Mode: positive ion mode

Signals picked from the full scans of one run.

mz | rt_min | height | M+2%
672.617 | 16.48 | 9.0e1 | -
802.605 | 16.48 | 7.9e1 | -
726.629 | 16.48 | 7.8e1 | -
750.517 | 16.48 | 7.8e1 | -
439.382 | 16.48 | 7.7e1 | -
483.455 | 16.48 | 7.1e1 | -
397.332 | 16.48 | 6.7e1 | -
403.297 | 16.48 | 5.0e1 | -
402.292 | 16.48 | 4.9e1 | -
410.341 | 16.49 | 1.4e2 | -
644.579 | 16.49 | 1.1e2 | -
525.498 | 16.49 | 1.1e2 | -
491.415 | 16.49 | 1.1e2 | -
466.424 | 16.49 | 1.0e2 | -
678.656 | 16.49 | 9.2e1 | -
684.596 | 16.49 | 8.6e1 | -
437.366 | 16.49 | 8.4e1 | -
489.331 | 16.49 | 7.5e1 | -
474.381 | 16.49 | 6.1e1 | -
751.507 | 16.49 | 6.0e1 | -
660.485 | 16.49 | 5.4e1 | -
581.452 | 16.49 | 4.3e1 | -
382.325 | 16.49 | 3.2e1 | -
621.596 | 16.50 | 1.1e2 | -
559.475 | 16.50 | 9.0e1 | -
499.380 | 16.50 | 8.7e1 | -
758.570 | 16.50 | 8.0e1 | -
556.565 | 16.50 | 6.5e1 | -
433.343 | 16.50 | 5.3e1 | -
623.509 | 16.50 | 5.2e1 | -
584.597 | 16.50 | 4.4e1 | -
674.482 | 16.50 | 4.2e1 | -
705.496 | 16.51 | 1.2e2 | -
521.468 | 16.51 | 1.1e2 | -
617.565 | 16.51 | 7.3e1 | -
666.665 | 16.51 | 6.6e1 | -
925.241 | 16.51 | 4.9e1 | -
338.332 | 16.51 | 4.3e1 | -
195.121 | 16.51 | 3.9e1 | -
575.507 | 16.52 | 1.1e2 | -
380.314 | 16.52 | 8.3e1 | -
483.373 | 16.52 | 6.9e1 | -
648.621 | 16.52 | 1.3e2 | -
598.502 | 16.52 | 1.2e2 | -
449.372 | 16.52 | 9.6e1 | -
638.635 | 16.52 | 9.2e1 | -
513.407 | 16.52 | 9.1e1 | -
497.463 | 16.52 | 8.5e1 | -
353.288 | 16.52 | 3.9e1 | -
714.554 | 16.53 | 1.0e2 | -
503.407 | 16.53 | 9.9e1 | -
273.166 | 16.53 | 8.1e1 | -
427.375 | 16.53 | 5.6e1 | -
926.234 | 16.53 | 5.0e1 | -
365.286 | 16.53 | 4.0e1 | -
581.561 | 16.54 | 1.3e2 | -
735.432 | 16.54 | 9.1e1 | -
599.485 | 16.54 | 8.7e1 | -
668.582 | 16.54 | 8.4e1 | -
647.602 | 16.54 | 8.3e1 | -
645.587 | 16.54 | 7.4e1 | -
394.338 | 16.54 | 6.1e1 | -
313.229 | 16.54 | 5.2e1 | -
426.393 | 16.54 | 5.2e1 | -
772.588 | 16.54 | 5.1e1 | -
623.486 | 16.54 | 4.9e1 | -
697.578 | 16.54 | 4.9e1 | -
444.338 | 16.54 | 4.9e1 | -
389.276 | 16.54 | 4.7e1 | -
570.584 | 16.54 | 4.6e1 | -
833.623 | 16.54 | 4.6e1 | -
336.289 | 16.54 | 4.4e1 | -
324.320 | 16.54 | 4.2e1 | -
500.507 | 16.54 | 3.7e1 | -
438.378 | 16.55 | 1.3e2 | -
335.275 | 16.55 | 1.1e2 | -
671.558 | 16.55 | 1.0e2 | -
543.434 | 16.55 | 9.8e1 | -
491.422 | 16.55 | 8.6e1 | -
616.446 | 16.55 | 8.3e1 | -
924.249 | 16.55 | 5.5e1 | -
689.647 | 16.55 | 4.4e1 | -
142.100 | 16.55 | 3.3e1 | -
601.493 | 16.56 | 1.3e2 | -
630.582 | 16.56 | 1.3e2 | -
391.283 | 16.56 | 1.2e2 | -
584.485 | 16.56 | 1.2e2 | -
626.182 | 16.56 | 1.1e2 | -
366.316 | 16.56 | 8.4e1 | -
703.531 | 16.56 | 7.9e1 | -
672.514 | 16.56 | 7.5e1 | -
695.560 | 16.56 | 6.6e1 | -
652.538 | 16.56 | 5.8e1 | -
349.284 | 16.56 | 4.5e1 | -
679.440 | 16.56 | 4.4e1 | -
816.611 | 16.56 | 3.3e1 | -
661.474 | 16.57 | 1.2e2 | -
527.414 | 16.57 | 1.0e2 | -
623.613 | 16.57 | 8.6e1 | -
584.588 | 16.57 | 4.8e1 | -
